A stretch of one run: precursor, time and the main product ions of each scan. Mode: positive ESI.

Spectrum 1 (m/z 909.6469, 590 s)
strong (>30%): 909.651
medium (5-30%): 115.076 117.094 128.101 133.085 175.141 185.108 215.144 235.154 244.170 407.305 427.168 431.183 447.390 465.344 470.349 472.866 513.198 592.630 609.415 815.049 905.569

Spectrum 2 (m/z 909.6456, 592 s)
strong (>30%): 909.644
medium (5-30%): 93.071 117.091 133.088 141.093 159.137 175.136 186.124 187.126 195.145 203.124 206.146 215.159 221.145 233.167 289.180 302.220 378.200 475.373 621.408 653.290 898.596

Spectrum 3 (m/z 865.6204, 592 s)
strong (>30%): 865.619
medium (5-30%): 101.096 115.072 133.085 155.170 177.112 185.119 190.908 199.137 217.187 244.168 265.249 299.156 310.200 385.183 474.428 529.337 793.133 806.751 855.569 861.653 863.567

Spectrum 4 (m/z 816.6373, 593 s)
strong (>30%): 184.074
medium (5-30%): 89.064 113.133 127.093 133.088 159.107 175.129 177.117 184.212 192.905 215.143 371.189 372.266 375.330 385.372 415.255 431.165 446.378 474.069 547.342 801.610 816.633

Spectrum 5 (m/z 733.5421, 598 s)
strong (>30%): 733.542
medium (5-30%): 117.091 329.236 472.261 577.337 716.652 731.566
weak (<5%): 176.140 265.171 281.133 284.815 321.783 336.227 381.745 413.272 467.194 481.333 578.335 714.212 730.480 730.621 731.744

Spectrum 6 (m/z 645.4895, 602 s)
strong (>30%): 645.490
weak (<5%): 85.104 87.043 89.059 130.156 135.101 145.100 214.113 253.180 263.161 305.238 371.158 400.206 476.344 479.303 503.316 556.239 561.361 577.183 581.197 642.335 642.924

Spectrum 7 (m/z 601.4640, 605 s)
strong (>30%): 601.463
medium (5-30%): 133.088 134.089 599.421
weak (<5%): 211.032 227.130 253.098 278.248 289.146 306.176 327.201 401.297 448.872 483.272 491.439 557.445 562.407 581.397 592.118 598.389 598.895 599.202

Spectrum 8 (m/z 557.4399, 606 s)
strong (>30%): 557.439
medium (5-30%): 81.073 91.059 109.023 154.105 203.089 225.217 319.214 329.258 369.322 389.133 405.113 409.092 467.410 555.428
weak (<5%): 87.044 498.147 507.325 513.342 554.357 554.899 555.883

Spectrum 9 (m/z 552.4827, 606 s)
strong (>30%): 550.627
medium (5-30%): 87.049 112.120 133.088 169.094 182.956 226.149 242.849 249.173 283.184 287.004 309.273 311.286 347.292 365.154 419.059 452.446 479.216 507.275 509.409 550.391 550.735

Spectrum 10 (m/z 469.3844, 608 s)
strong (>30%): 198.966 469.383
medium (5-30%): 128.141 172.117 200.984 227.201 254.250 256.257 283.274 286.842 311.094 316.188 355.080 371.166 385.151 403.171 426.289 450.402 453.817 466.542 467.100 467.573

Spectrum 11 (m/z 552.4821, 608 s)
strong (>30%): 509.400 550.627
medium (5-30%): 89.059 143.067 186.083 210.100 240.128 254.269 256.827 267.146 282.335 283.170 291.222 296.274 300.312 300.360 327.188 345.176 397.174 442.375 526.368 550.417

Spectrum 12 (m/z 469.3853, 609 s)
strong (>30%): 469.384
medium (5-30%): 77.043 111.079 119.085 198.964 239.136 242.954 313.092 337.106 355.078 387.358 391.297 467.214
weak (<5%): 169.127 172.118 189.021 200.958 268.297 312.111 427.270 455.292 466.527

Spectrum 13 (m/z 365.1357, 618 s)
strong (>30%): 81.075 129.068 163.072 165.095 167.142 183.191 186.129 196.115 221.175 225.112 226.014 284.299 305.154 305.182 324.026 324.366 349.322 363.219 363.319 365.135

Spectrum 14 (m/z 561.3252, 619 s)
strong (>30%): 559.380 559.520 561.323
medium (5-30%): 95.092 115.892 127.146 133.080 159.077 250.178 299.303 310.301 343.133 398.371 417.242 423.204 438.283 445.282 513.387 516.324 541.374 558.439 559.446

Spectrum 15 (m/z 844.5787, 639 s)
strong (>30%): 117.092 186.124 844.579
medium (5-30%): 115.075 175.135 187.140 196.871 203.123 206.141 215.147 233.174 244.164 273.184 274.187 295.089 302.215 331.741 367.262 418.283 833.622 842.093 842.612

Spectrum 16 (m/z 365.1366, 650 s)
strong (>30%): 99.103 113.061 130.154 131.083 137.023 146.095 166.160 184.111 198.111 198.820 275.123 281.057 324.327 325.320 333.016 347.170 349.366 363.015 363.140 363.166 363.212 363.382

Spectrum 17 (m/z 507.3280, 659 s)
strong (>30%): 371.166 505.332 507.331
medium (5-30%): 127.146 152.940 155.180 204.093 207.020 211.093 233.056 318.011 336.333 336.847 443.204 459.288 460.128 473.381 475.338 486.805 487.389 504.540 505.441

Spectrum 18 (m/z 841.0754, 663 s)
strong (>30%): 87.046 117.091 145.086 175.133 199.145 200.122 201.128 203.127 214.142 215.143 229.141 233.170 261.167 273.183 360.750 368.249 407.309 839.567 841.079
medium (5-30%): 115.075 186.127 258.164

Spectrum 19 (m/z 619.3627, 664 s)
strong (>30%): 619.370
medium (5-30%): 97.065 97.101 131.037 167.037 171.056 214.116 245.932 283.157 285.823 331.147 385.194 415.964 431.220 449.386 461.246 478.026 540.011 573.374 617.407 617.463 617.564

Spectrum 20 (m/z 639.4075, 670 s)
strong (>30%): 639.405
medium (5-30%): 115.075 130.161 175.953 177.111 186.124 233.174 291.222 311.293 316.216 321.242 337.110 361.313 410.287 468.220 472.087 506.797 531.375 554.590 573.075 636.384 636.435

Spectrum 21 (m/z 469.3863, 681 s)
strong (>30%): 95.082 105.070 108.049 116.055 147.099 155.113 227.196 242.221 242.956 249.100 289.173 340.652 426.277 433.411 441.790 466.525 469.383
medium (5-30%): 192.003 271.242 311.085 404.217 467.189

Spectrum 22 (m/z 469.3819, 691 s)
strong (>30%): 198.962 242.952 287.180 311.085 467.198 467.393 469.385
medium (5-30%): 123.937 164.083 173.120 196.052 219.971 223.074 227.220 235.124 244.958 254.260 354.188 399.055 433.229 433.370 467.542

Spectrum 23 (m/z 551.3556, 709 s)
strong (>30%): 551.354
medium (5-30%): 83.086 157.080 168.074 197.075 198.966 208.886 241.152 242.961 251.047 296.271 326.310 372.845 383.324 389.267 397.705 417.234 435.429 467.207 482.285 483.168 549.439

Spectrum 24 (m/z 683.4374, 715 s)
strong (>30%): 683.436
medium (5-30%): 117.093 131.074 175.131 185.014 186.124 226.879 244.190 291.222 333.093 385.354 389.252 409.772 422.264 429.273 431.121 445.274 487.314 608.424 679.973 680.477 681.462

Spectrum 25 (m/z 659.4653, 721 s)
strong (>30%): 659.463
medium (5-30%): 87.044 107.969 117.096 160.077 192.944 201.052 212.047 259.207 273.934 289.109 293.050 315.128 340.165 388.957 400.259 421.227 472.063 525.270 589.470 656.505 657.495

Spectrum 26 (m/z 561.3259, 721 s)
strong (>30%): 559.384 559.513 561.327
medium (5-30%): 97.067 158.965 176.970 189.163 198.937 219.087 228.057 228.204 307.179 308.934 317.040 347.241 391.034 446.873 516.330 519.340 526.419 549.136 559.461

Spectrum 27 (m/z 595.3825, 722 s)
strong (>30%): 595.379
medium (5-30%): 178.117 178.969 184.895 282.278 293.278 300.319 309.336 343.233 344.214 355.082 363.280 371.163 371.311 383.355 414.964 491.135 520.366 533.379 592.520 592.690 592.873

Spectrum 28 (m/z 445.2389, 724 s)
strong (>30%): 443.334 445.246
medium (5-30%): 80.948 159.077 167.997 191.024 203.180 220.968 229.040 240.973 258.116 258.190 273.175 295.190 307.200 316.970 341.183 387.124 399.235 400.238 443.263 443.443

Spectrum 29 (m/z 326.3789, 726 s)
strong (>30%): 326.376
medium (5-30%): 87.043 107.966 138.133 141.095 176.132 177.168 184.203 225.092 261.947 264.162 283.154 283.194 296.288 307.245

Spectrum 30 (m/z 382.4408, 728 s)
strong (>30%): 382.438
medium (5-30%): 107.965 123.121 160.117 187.031 214.258 229.160 242.286 277.012 301.102 303.300 315.672 324.325 324.359 344.140 366.325 367.361 380.329
weak (<5%): 325.288

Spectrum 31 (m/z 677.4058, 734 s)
strong (>30%): 677.408
medium (5-30%): 115.119 157.100 177.121 217.184 244.162 247.215 291.226 306.278 331.140 335.256 359.162 425.133 497.828 529.534 551.322 564.385 612.394 631.410 632.954 674.485 675.472

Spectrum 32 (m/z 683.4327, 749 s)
strong (>30%): 683.434
medium (5-30%): 111.116 115.078 117.089 217.082 226.945 243.945 257.099 265.166 291.215 341.185 351.723 429.291 466.285 468.208 487.318 497.336 524.350 552.331 555.387 607.376 663.427

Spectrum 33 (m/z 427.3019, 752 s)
strong (>30%): 427.300
medium (5-30%): 95.088 98.065 148.939 158.967 185.869 260.087 293.132 308.298 312.305 318.958 324.333 325.316 340.906 343.123 347.252 357.160 359.145 369.375 383.304 423.969 425.239

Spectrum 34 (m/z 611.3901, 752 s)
strong (>30%): 609.338
medium (5-30%): 67.921 87.044 107.971 180.897 186.116 200.125 204.141 204.170 215.129 233.168 244.162 252.040 269.115 304.232 337.866 357.157 467.212 537.542 565.579 609.444 609.744

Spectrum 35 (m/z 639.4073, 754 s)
strong (>30%): 639.410
medium (5-30%): 73.028 115.074 133.080 135.004 173.119 186.119 215.144 232.907 273.201 308.124 311.301 371.158 371.204 387.237 392.336 405.254 423.311 490.356 544.682 637.411 637.538

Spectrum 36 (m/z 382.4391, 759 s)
strong (>30%): 324.328 382.439
medium (5-30%): 85.115 186.227 196.113 196.854 212.232 214.255 224.103 226.903 241.044 242.289 278.341 287.748 314.363 324.206 326.289 327.104 339.212 339.300 343.122 380.329

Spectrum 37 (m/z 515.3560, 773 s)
strong (>30%): 256.264 257.269 283.263 513.410 515.356
medium (5-30%): 102.096 185.000 257.325 274.270 276.950 282.221 284.266 327.151 341.721 346.312 361.309 447.382 469.309 471.290 512.511 513.508 513.617

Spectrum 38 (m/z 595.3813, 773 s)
strong (>30%): 595.383
medium (5-30%): 87.044 111.119 133.087 177.141 226.957 232.092 247.975 257.245 284.883 292.979 310.316 312.319 338.023 388.318 411.323 425.899 425.977 450.161 514.392 551.435 558.276

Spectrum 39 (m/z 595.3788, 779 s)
strong (>30%): 595.379
medium (5-30%): 119.046 175.107 233.122 265.158 301.216 312.326 326.321 327.331 333.176 360.187 360.969 372.262 389.161 417.246 425.128 506.322 515.471 525.285 592.486 592.688 593.525

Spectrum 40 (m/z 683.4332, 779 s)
strong (>30%): 683.432
medium (5-30%): 87.044 117.092 233.176 244.162 274.164 302.200 311.339 337.128 351.217 371.143 371.227 376.381 402.265 413.220 510.832 552.336 591.465 607.398 608.386 681.391 681.463

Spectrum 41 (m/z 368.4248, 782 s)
strong (>30%): 368.425
medium (5-30%): 324.325 325.327
weak (<5%): 60.084 95.084 105.076 109.857 110.094 113.063 113.866 158.154 168.149 198.938 222.961 225.805 267.153 286.015 331.263 332.839 364.042 366.150 366.322

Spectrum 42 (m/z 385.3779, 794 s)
strong (>30%): 324.326 383.441
medium (5-30%): 58.937 111.119 133.087 204.920 216.143 218.916 249.104 249.141 258.062 285.124 296.337 299.142 323.204 325.326 326.337 328.007 341.195 382.435 383.273 383.355

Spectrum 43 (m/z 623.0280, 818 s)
strong (>30%): 477.984 478.994 540.006 558.015 623.030
medium (5-30%): 168.012 200.882 210.914 216.950 228.135 248.975 265.935 333.945 394.968 404.825 443.145 479.029 482.677 541.013 553.836 556.595 557.909

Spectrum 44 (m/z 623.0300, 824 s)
strong (>30%): 415.973 477.990 540.004 541.010 623.031
medium (5-30%): 232.926 247.934 295.184 298.159 323.272 333.949 411.967 413.978 414.177 430.374 436.861 453.503 464.273 494.581 516.011 526.719 577.752

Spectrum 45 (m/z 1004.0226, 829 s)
strong (>30%): 943.994 944.993
medium (5-30%): 124.986 186.042 220.003 307.932 383.678 432.116 469.216 631.863 779.570 815.440 819.743 821.731 826.770 850.384 860.086 889.294 923.031 946.008 946.060 959.606

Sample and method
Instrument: maXis
Study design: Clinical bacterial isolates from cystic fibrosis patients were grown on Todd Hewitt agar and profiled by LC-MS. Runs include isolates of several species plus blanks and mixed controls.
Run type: blank
Project: CF Strains Todd Hewitt Agar
